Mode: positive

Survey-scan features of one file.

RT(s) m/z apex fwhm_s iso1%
581 111.524 1.9e1 12 -
582 111.985 2.4e1 11 -
583 102.016 1.2e1 5 -
585 128.953 4.2e1 18 -
585 186.956 3.5e1 5 -
585 110.020 2.4e1 7 -
586 115.970 2.3e1 8 -
586 140.998 1.2e1 3 -
587 139.993 2.4e1 4 -
588 182.970 1.7e1 4 -
589 100.513 2.2e1 29 -
590 110.022 2.9e1 11 -
590 139.987 2.0e1 5 -
591 158.002 3.1e1 13 -
591 130.013 1.7e1 5 -
592 183.077 6.9e1 5 -
592 128.957 3.4e1 4 -
592 184.979 1.9e1 5 -
593 130.970 3.9e1 28 -
593 102.020 2.2e1 6 -
594 139.990 2.8e1 11 -
597 169.976 1.6e1 4 -
599 100.514 2.7e1 4 -
599 111.983 1.9e1 4 -
599 115.970 2.0e1 11 -
599 143.959 1.3e1 6 -
600 128.951 3.7e1 8 11
600 186.953 3.2e1 4 -
604 111.523 1.9e1 9 -
604 318.287 5.6e1 3 -
604 143.965 2.0e1 3 -
604 169.979 1.7e1 6 -
605 156.971 1.4e1 5 -
605 102.016 1.3e1 14 -
606 128.956 3.2e1 8 -
606 115.966 1.7e1 4 -
607 113.017 1.3e1 9 -
607 141.961 4.2e1 9 -
608 141.958 3.7e1 3 -
608 110.022 2.2e1 3 -
608 143.960 1.7e1 5 -
609 158.000 3.3e1 3 -
609 115.970 2.0e1 10 -
609 113.968 5.9e1 25 -
612 139.991 2.4e1 2 -
612 100.511 1.9e1 8 -
612 112.965 1.5e1 6 -
613 241.873 1.4e1 8 -
614 111.989 1.2e1 5 -
615 128.953 3.5e1 5 -
615 360.292 3.0e1 11 -
615 139.989 2.3e1 3 -
616 461.258 1.2e1 5 -
617 569.195 4.4e1 3 -
617 715.266 4.2e1 3 -
617 262.218 3.9e1 9 -
617 1371.609 3.7e1 4 -
617 368.623 3.0e1 8 -
617 279.219 2.1e1 7 -
617 365.634 1.8e1 5 -
617 728.239 1.7e1 3 -
617 741.223 1.4e1 4 -
617 135.119 1.3e1 9 -
617 667.224 1.2e1 6 -
618 706.778 6.9e1 5 -
618 1406.538 4.2e1 6 -
618 1370.656 3.9e1 3 -
618 1042.419 3.6e1 6 92
618 568.192 2.5e1 3 -
618 279.225 2.5e1 4 -
618 703.758 2.0e1 4 -
618 707.759 1.9e1 5 -
618 358.144 1.6e1 3 -
618 539.245 1.4e1 6 -
618 368.126 6.7e1 6 -
618 702.287 5.6e1 8 60
618 673.240 4.7e1 5 31
618 1032.444 3.1e1 7 -
618 615.262 2.9e1 4 -
618 729.244 1.6e1 3 -
618 730.724 1.5e1 5 -
619 702.297 5.8e1 5 -
619 243.204 5.2e1 5 -
619 715.279 3.6e1 7 -
619 366.625 3.6e1 10 -
619 262.212 3.4e1 8 -
620 368.120 6.5e1 7 -
620 571.204 3.8e1 5 -
620 499.277 2.3e1 5 -
620 229.137 1.5e1 5 -
620 154.988 1.8e1 6 -
620 732.737 1.4e1 5 -
621 661.323 3.0e1 4 -
621 568.186 2.4e1 4 -
621 113.021 1.4e1 6 -
622 633.235 2.8e1 3 -
622 781.229 1.4e1 5 -
622 368.632 3.1e1 3 -
622 1042.444 1.6e1 4 -
623 573.190 2.2e1 3 -
